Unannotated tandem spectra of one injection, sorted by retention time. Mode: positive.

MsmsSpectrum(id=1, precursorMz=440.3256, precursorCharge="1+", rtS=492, mz=np.array([56.9999, 64.0048, 84.9587, 158.0341, 160.0497, 165.0915, 273.7100, 305.2816, 440.3262]), height=np.array([0.006, 0.007, 0.008, 0.185, 0.011, 0.008, 0.011, 0.095, 1.000]))

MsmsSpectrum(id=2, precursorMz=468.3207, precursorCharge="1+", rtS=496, mz=np.array([57.0704, 89.0595, 128.1436, 172.0495, 173.0572, 209.8737, 213.0893, 318.2524, 319.2609, 320.2638, 389.7047, 468.3213]), height=np.array([0.007, 0.006, 0.005, 0.096, 0.025, 0.006, 0.050, 0.007, 0.185, 0.023, 0.006, 1.000]))

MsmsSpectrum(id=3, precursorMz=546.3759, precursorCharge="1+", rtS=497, mz=np.array([78.1087, 95.0856, 145.0856, 155.0110, 281.0794, 456.0912, 522.8268, 532.8318, 546.3766]), height=np.array([0.062, 0.081, 0.106, 0.149, 0.128, 0.069, 0.065, 0.077, 1.000]))

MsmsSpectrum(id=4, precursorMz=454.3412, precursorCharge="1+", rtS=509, mz=np.array([172.0495, 173.0527, 174.0640, 213.0883, 305.2814, 306.2828, 454.3419]), height=np.array([0.147, 0.006, 0.005, 0.028, 0.098, 0.007, 1.000]))

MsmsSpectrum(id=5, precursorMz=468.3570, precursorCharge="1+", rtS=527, mz=np.array([186.0653, 187.0371, 204.0763, 305.2815, 468.3578]), height=np.array([0.104, 0.014, 0.005, 0.087, 1.000]))

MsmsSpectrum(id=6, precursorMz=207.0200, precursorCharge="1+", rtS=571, mz=np.array([113.9637, 115.9641, 116.9721, 133.9747, 138.9799, 148.0870, 156.9910, 165.1137, 165.9909, 166.0977, 184.0018]), height=np.array([0.039, 1.000, 0.058, 0.376, 0.029, 0.049, 0.037, 0.094, 0.092, 0.030, 0.135]))

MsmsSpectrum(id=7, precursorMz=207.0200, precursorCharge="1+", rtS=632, mz=np.array([115.9642, 116.9723, 133.9749, 156.9911, 165.9908, 184.0019, 190.0530]), height=np.array([1.000, 0.039, 0.418, 0.029, 0.083, 0.127, 0.020]))

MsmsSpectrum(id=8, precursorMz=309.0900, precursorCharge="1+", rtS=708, mz=np.array([90.9768, 121.9661, 138.9930, 186.9931, 204.0209, 210.0089, 227.0354, 228.0195, 229.0149, 251.0357, 268.0620, 269.0662, 309.0892]), height=np.array([0.107, 0.030, 0.036, 0.027, 0.028, 0.041, 0.120, 0.086, 0.124, 0.030, 1.000, 0.075, 0.077]))

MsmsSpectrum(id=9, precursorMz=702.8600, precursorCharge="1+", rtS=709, mz=np.array([90.9767, 158.9644, 226.9520, 294.9410, 362.9269]), height=np.array([0.505, 0.561, 1.000, 0.044, 0.127]))

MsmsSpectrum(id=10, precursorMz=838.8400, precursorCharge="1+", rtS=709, mz=np.array([69.0918, 69.9165, 90.9767, 158.9642, 226.9520, 294.9398, 362.9276, 430.9156, 606.7264]), height=np.array([0.023, 0.022, 0.379, 0.427, 1.000, 0.032, 0.149, 0.088, 0.026]))

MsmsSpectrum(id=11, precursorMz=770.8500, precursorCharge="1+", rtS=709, mz=np.array([58.9804, 90.9768, 91.9312, 158.9642, 226.9518, 298.0525, 319.7396, 362.9291, 398.9677, 652.9885, 719.3269]), height=np.array([0.029, 0.523, 0.051, 0.577, 1.000, 0.041, 0.047, 0.159, 0.041, 0.050, 0.044]))

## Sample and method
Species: Mus musculus
Instrument: Q Exactive
This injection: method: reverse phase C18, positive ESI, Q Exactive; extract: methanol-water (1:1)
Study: ABX 3D Mouse Plates 1-16
Repository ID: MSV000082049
